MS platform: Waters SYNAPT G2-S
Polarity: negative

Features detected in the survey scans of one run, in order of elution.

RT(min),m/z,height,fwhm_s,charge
0.72,181.029,3.3e3,4,-
0.72,433.056,3.2e3,4,-
0.72,168.043,3.2e3,5,-
0.72,376.102,2.9e3,4,-
0.72,433.974,2.7e3,5,-
0.72,764.035,2.4e3,4,-
0.72,349.071,2.3e3,6,-
0.72,136.007,2.1e3,6,-
0.72,152.002,1.7e3,3,-
0.72,80.965,1.6e3,6,-
0.72,170.046,1.5e3,5,-
0.72,298.023,1.3e3,5,-
0.72,279.027,1.3e3,6,-
0.72,343.089,1.2e3,4,-
0.72,198.993,7.5e2,3,-
0.72,217.119,5.8e2,6,-
0.74,129.019,3.5e3,5,-
0.74,127.051,3.4e3,5,-
0.74,165.040,3.2e3,5,-
0.74,226.039,2.9e3,4,-
0.74,727.967,2.7e3,5,-
0.74,466.123,2.6e3,5,-
0.74,288.071,2.3e3,4,-
0.74,260.089,2.2e3,5,-
0.74,179.056,2.1e3,4,-
0.74,596.944,2.0e3,5,-
0.74,185.057,1.9e3,5,-
0.74,106.981,1.8e3,5,-
0.74,743.939,1.6e3,7,-
0.74,289.115,1.5e3,5,-
0.74,235.040,1.5e3,8,-
0.74,414.129,1.5e3,4,-
0.74,119.035,1.2e3,8,-
0.74,290.087,1.2e3,6,-
0.74,377.085,1.1e3,5,-
0.74,220.083,6.9e2,9,-
0.74,113.036,6.9e2,8,-
0.77,87.009,3.8e3,7,-
0.77,332.061,3.7e3,5,-
0.77,218.067,3.6e3,4,-
0.77,228.052,2.7e3,5,-
0.77,304.067,2.3e3,5,-
0.77,252.055,2.2e3,5,-
0.77,274.105,1.9e3,5,-
0.77,159.030,1.8e3,5,-
0.77,225.052,1.7e3,6,-
0.77,101.024,1.3e3,7,-
0.77,294.028,1.2e3,6,-
0.77,221.061,1.1e3,6,-
0.77,350.075,9.4e2,6,-
0.77,307.151,8.1e2,8,-
0.77,379.084,6.9e2,6,-
0.77,268.050,6.8e2,7,-
0.79,71.014,4.7e3,5,-
0.79,270.062,4.0e3,5,-
0.79,284.125,3.7e3,7,-
0.79,124.990,3.1e3,5,-
0.79,293.041,2.7e3,6,-
0.79,374.086,1.9e3,6,-
0.79,351.059,1.7e3,4,-
0.79,314.018,1.6e3,6,-
0.79,99.009,1.5e3,6,-
0.79,287.136,9.9e2,4,-
0.79,203.067,9.8e2,5,-
0.79,598.941,9.3e2,5,-
0.79,113.024,9.1e2,6,-
0.79,300.084,8.3e2,5,-
0.79,85.029,7.4e2,5,-
0.79,154.999,7.3e2,9,-
0.79,154.015,7.2e2,8,-
0.79,260.041,6.8e2,6,-
0.79,190.072,6.2e2,5,-
0.79,274.141,5.8e2,5,-
0.79,272.089,5.2e2,6,-
0.80,277.059,3.3e3,4,-
0.80,299.136,3.2e3,4,-
0.80,192.033,2.5e3,9,-
0.80,181.070,1.4e3,6,-
0.80,160.062,1.1e3,9,-
0.80,301.151,1.1e3,4,-
0.80,330.998,9.9e2,5,-
0.80,315.024,9.4e2,4,-
0.80,299.097,9.2e2,6,-
0.80,245.114,8.0e2,5,-
0.80,142.050,7.1e2,3,-
0.82,243.062,4.3e3,5,-
0.82,304.048,3.2e3,4,-
0.82,276.031,2.2e3,4,-
0.82,131.046,1.9e3,4,-
0.82,269.125,1.8e3,5,-
0.82,130.051,1.7e3,7,-
0.82,74.025,9.9e2,8,-
0.82,307.114,9.9e2,9,-
0.82,295.101,8.6e2,6,-
0.82,322.113,8.5e2,4,-
0.82,267.097,8.1e2,5,-
0.82,211.084,5.9e2,10,-
0.84,104.035,4.1e3,4,-
0.84,130.062,4.1e3,6,-
0.84,200.055,3.7e3,5,-
0.84,258.075,2.9e3,3,-
0.84,226.071,2.4e3,5,-
0.84,285.119,2.3e3,4,-
0.84,88.040,2.1e3,6,-
0.84,111.020,2.0e3,16,-
0.84,244.059,1.2e3,4,-
0.84,337.013,1.1e3,4,-
0.84,172.024,9.3e2,9,-
0.84,282.051,8.3e2,8,-
0.84,301.094,8.0e2,5,-
0.85,225.000,2.7e3,5,-
0.85,243.099,2.5e3,6,-
0.85,269.148,2.2e3,5,-
0.85,114.056,1.8e3,7,-
0.85,198.050,1.7e3,4,-
0.85,172.986,1.5e3,4,-
0.85,191.995,1.5e3,4,-
0.85,186.039,1.4e3,7,-
0.85,182.044,1.3e3,4,-
0.85,301.120,1.3e3,5,-
0.85,156.028,1.1e3,8,-
0.85,266.061,9.3e2,4,-
0.85,273.086,9.1e2,5,-
0.85,394.050,8.1e2,3,-
0.85,223.033,7.2e2,4,-
0.87,292.987,2.9e3,4,-
0.87,308.961,2.2e3,5,-
0.87,376.948,1.3e3,4,-
0.87,334.049,1.2e3,5,-
0.87,255.132,1.2e3,5,-
0.87,240.973,1.1e3,5,-
0.87,392.922,1.1e3,5,-
0.87,350.024,1.1e3,4,-
0.87,324.933,1.0e3,5,-
0.87,360.974,8.6e2,4,-
0.87,460.910,7.6e2,4,-
0.87,349.997,7.2e2,7,-
0.87,418.011,6.3e2,4,-
0.87,544.871,6.3e2,6,-
0.87,293.123,5.8e2,7,-
0.87,365.998,4.7e2,4,-
0.89,214.016,1.8e3,9,-
0.89,320.034,1.7e3,7,-
0.89,287.104,1.7e3,11,-
0.89,336.007,1.6e3,4,-
0.89,284.160,1.6e3,7,-
0.89,146.028,1.5e3,17,-
0.89,252.047,1.4e3,6,-
0.89,352.006,9.9e2,7,-
0.89,395.981,9.2e2,6,-
0.89,419.970,8.6e2,4,-
0.89,192.018,8.3e2,6,-
0.89,350.896,8.2e2,6,-
0.89,200.033,8.1e2,5,-
0.89,286.009,6.5e2,7,-
0.89,351.983,6.3e2,4,-
0.89,343.966,6.2e2,5,-
0.89,388.022,5.9e2,6,-
0.89,612.857,5.5e2,6,-
0.89,232.005,5.3e2,7,-
0.91,316.948,3.8e3,7,-
0.91,280.908,3.7e3,6,-
0.91,416.883,3.1e3,6,-
0.91,196.947,3.1e3,6,-
0.91,500.844,3.1e3,5,-
0.91,176.044,2.9e3,8,-
0.91,432.857,2.9e3,6,-
0.91,128.960,2.8e3,6,-
0.91,400.909,2.6e3,6,-
0.91,484.870,2.6e3,6,-
0.91,364.870,2.0e3,6,-
0.91,244.031,1.9e3,8,-
0.91,652.792,1.8e3,5,-
0.91,584.805,1.7e3,6,-
0.91,736.753,1.6e3,5,-
0.91,222.049,1.5e3,7,-
0.91,137.036,1.4e3,14,-
0.91,552.858,1.4e3,5,-
0.91,316.131,1.3e3,7,-
0.91,260.006,1.3e3,7,-
0.91,349.061,1.3e3,6,-
0.91,327.993,1.2e3,6,-
0.91,668.766,1.2e3,5,-
0.91,636.818,1.1e3,6,-
0.91,468.896,1.1e3,6,-
0.91,384.934,1.1e3,6,-
0.91,752.727,1.0e3,5,-
0.91,820.713,1.0e3,5,-
0.91,888.703,1.0e3,5,-
0.91,448.830,9.7e2,5,-
0.91,248.054,9.4e2,13,-
0.91,620.845,9.2e2,5,-
0.91,93.046,8.6e2,11,-
0.91,600.780,8.5e2,6,-
0.91,411.955,8.4e2,6,-
0.91,836.688,8.1e2,5,-
0.91,284.018,7.9e2,8,-
0.91,281.073,7.8e2,6,-
0.91,367.979,7.6e2,8,-
0.91,433.022,6.8e2,5,-
0.91,296.882,6.6e2,6,-
0.91,229.059,6.0e2,6,-
0.91,270.036,6.0e2,9,-
0.91,448.994,6.0e2,4,-
0.91,822.712,5.6e2,5,-
0.91,418.884,5.3e2,6,-
0.91,555.946,4.8e2,5,-
0.91,752.894,4.8e2,5,-
0.91,486.868,4.8e2,5,-
0.91,102.957,4.7e2,7,-
0.91,353.997,4.7e2,7,-
0.91,584.971,4.6e2,5,-
0.91,856.756,4.5e2,5,-
0.92,241.092,3.8e3,6,-
0.92,568.831,2.3e3,6,-
0.92,720.779,1.4e3,5,-
0.92,312.019,1.1e3,7,-
0.92,218.024,9.3e2,7,-
0.92,872.728,8.7e2,5,-
0.92,156.078,8.1e2,9,-
0.92,409.014,7.6e2,5,-
0.92,313.186,7.5e2,6,-
0.92,309.079,7.5e2,7,-
0.92,325.054,6.2e2,7,-
0.92,477.001,6.1e2,5,-
0.92,536.883,5.6e2,6,-
0.92,377.066,5.6e2,5,-
0.92,257.066,5.2e2,5,-
0.92,380.007,4.7e2,5,-
0.95,174.956,1.6e3,4,-
0.95,344.137,4.7e2,6,-
0.97,222.983,5.8e2,7,-
0.97,240.995,5.5e2,10,-
0.99,285.089,6.2e2,13,-
1.00,115.004,2.5e3,5,-
1.00,133.015,1.5e3,12,-
1.00,174.041,1.5e3,20,-
1.00,206.002,5.0e2,5,-
1.00,87.009,4.8e2,6,-
1.02,319.077,2.6e3,9,-
1.02,146.046,1.1e3,8,-
1.02,289.084,1.0e3,6,1
1.02,315.046,8.5e2,5,-
1.02,295.040,7.1e2,6,-
1.02,293.024,5.8e2,5,-
1.02,275.068,5.1e2,5,-
1.02,271.004,5.0e2,4,-
1.04,260.057,4.1e3,7,-
1.04,317.061,2.5e3,7,1
1.04,192.033,1.6e3,6,-
1.04,306.064,7.6e2,8,-
1.04,366.049,5.9e2,8,-
1.04,287.069,5.6e2,4,-
1.04,280.038,4.7e2,5,-
1.04,282.029,4.5e2,4,-
1.05,201.038,3.4e3,4,-
1.05,258.042,3.1e3,7,-
1.05,247.044,1.2e3,5,-
1.05,201.136,9.3e2,5,-
1.05,299.068,8.1e2,5,-
1.05,313.149,7.4e2,8,-
1.07,92.025,4.5e3,3,-
1.07,142.999,3.9e3,4,-
1.07,239.067,3.5e3,3,-
1.07,324.117,2.9e3,3,-
1.07,240.049,2.0e3,6,-
1.07,286.056,1.9e3,4,-
1.07,257.114,1.8e3,3,-
1.07,324.034,1.6e3,3,-
1.07,297.053,1.6e3,3,-
1.07,71.014,1.5e3,3,-
1.07,124.988,1.3e3,5,-
1.07,99.009,1.2e3,4,-
1.07,360.161,9.3e2,5,-
1.07,187.109,9.1e2,4,-
1.07,260.023,8.4e2,5,-
1.07,227.115,7.2e2,4,-
1.07,129.019,6.8e2,8,-
1.07,249.055,5.7e2,3,-
1.07,154.999,5.2e2,9,-
1.07,216.051,5.2e2,4,-
1.07,145.015,4.9e2,4,-
1.09,341.036,3.8e3,7,-
1.09,347.025,1.5e3,5,-
1.09,320.043,1.2e3,7,-
1.09,223.076,1.2e3,3,-
1.09,331.088,1.1e3,6,-
1.09,321.048,1.1e3,6,-
1.09,275.033,8.7e2,7,-
1.09,381.139,4.6e2,7,-
1.11,309.047,1.4e3,5,-
1.11,322.059,1.4e3,5,-
1.11,208.985,6.3e2,8,-
1.11,151.313,5.0e2,7,-
1.13,398.045,3.1e3,6,-
1.13,263.040,2.4e3,6,-
1.13,298.023,1.1e3,6,-
1.13,441.088,7.7e2,5,-
1.13,557.136,5.4e2,9,-
1.13,454.103,4.5e2,6,-
1.15,304.104,1.9e3,7,-
1.17,351.099,9.0e2,10,-
1.17,349.084,6.7e2,10,-
1.17,134.047,6.0e2,6,-
1.17,274.039,5.7e2,16,-
1.17,544.286,5.6e2,6,-
1.17,371.086,5.0e2,8,-
1.19,89.025,2.7e3,14,-
1.19,226.016,1.8e3,5,-
1.19,333.094,9.3e2,6,-
1.19,182.026,4.5e2,5,-
1.20,200.057,3.8e3,5,-
1.20,424.136,2.1e3,5,-
1.20,110.025,1.9e3,5,-
1.20,429.070,1.7e3,6,1
1.20,468.099,6.9e2,3,-
1.20,279.039,6.5e2,6,-
1.20,451.053,6.0e2,4,-
1.20,140.036,5.5e2,4,-
1.20,343.988,4.8e2,8,-
1.22,483.142,1.0e3,4,-
1.22,318.060,8.5e2,9,-
1.22,306.097,8.3e2,7,-
1.22,303.009,8.0e2,7,-
1.22,307.092,7.4e2,7,-
1.22,154.063,7.0e2,13,-
1.22,409.105,6.8e2,5,-
1.22,374.159,5.5e2,6,-
1.22,321.107,5.2e2,13,-
1.22,237.038,5.2e2,9,-
1.22,632.126,4.6e2,4,-
1.24,421.078,4.3e3,5,1
1.24,427.086,3.8e3,6,1
1.24,248.054,3.2e3,8,-
1.24,331.091,2.8e3,7,1
1.24,327.064,2.6e3,8,1
1.24,238.025,2.4e3,7,-
1.24,608.159,2.4e3,4,1
1.24,546.153,1.7e3,4,-
1.24,300.025,1.6e3,6,1
1.24,93.035,1.6e3,6,-
1.24,470.128,1.5e3,6,-
1.24,586.178,1.5e3,3,-
1.24,568.136,1.3e3,4,1
1.24,558.179,1.2e3,5,1
1.24,443.061,1.2e3,4,-
1.24,596.132,1.1e3,4,-
1.24,640.096,1.0e3,4,-
1.24,72.009,1.0e3,6,-
1.24,530.182,1.0e3,4,-
1.24,618.115,8.9e2,4,-
1.24,580.162,8.5e2,4,-
1.24,590.118,8.5e2,7,-
1.24,624.130,8.0e2,4,-
1.24,689.276,7.9e2,6,-
1.24,441.081,7.9e2,4,-
1.24,379.091,7.5e2,9,-
1.24,136.077,7.2e2,7,-
1.24,662.079,7.0e2,5,1
1.24,395.113,6.9e2,13,-
1.24,240.022,6.7e2,7,-
1.24,338.087,5.9e2,8,-
1.24,503.078,5.5e2,5,-
1.24,464.240,5.4e2,4,-
1.24,348.117,5.3e2,6,-
1.24,395.089,5.2e2,6,-
1.24,534.143,4.9e2,7,-
1.24,423.113,4.7e2,11,-
1.25,496.174,2.2e3,8,1
1.25,299.137,1.9e3,21,-
1.25,465.185,1.0e3,11,-
1.25,633.278,9.2e2,7,1
1.25,554.206,8.4e2,8,-
1.25,401.130,8.1e2,9,-
1.25,445.156,7.2e2,10,1
1.25,411.087,6.8e2,28,-
1.25,233.087,6.4e2,6,-
1.25,739.252,5.8e2,4,-
1.25,357.116,5.7e2,6,-
1.25,502.185,5.2e2,8,-
1.25,683.256,4.8e2,4,-
1.25,655.268,4.6e2,9,-
1.25,711.254,4.6e2,5,-
1.27,486.219,4.5e3,7,1
1.27,639.295,2.0e3,7,1
1.27,480.203,1.8e3,8,1
1.27,355.125,1.8e3,7,1
1.27,508.201,1.4e3,6,-
1.27,518.155,1.2e3,8,1
1.27,224.023,1.0e3,7,-
1.27,349.117,1.0e3,7,-
1.27,343.163,9.0e2,4,-
1.27,661.276,8.3e2,8,-
1.27,147.068,7.2e2,7,-
1.27,270.036,6.8e2,11,-
1.27,263.097,6.1e2,8,-
1.27,502.192,5.0e2,8,-
1.27,707.282,4.5e2,7,-
1.29,281.112,1.7e3,14,-
1.29,130.051,1.6e3,5,-
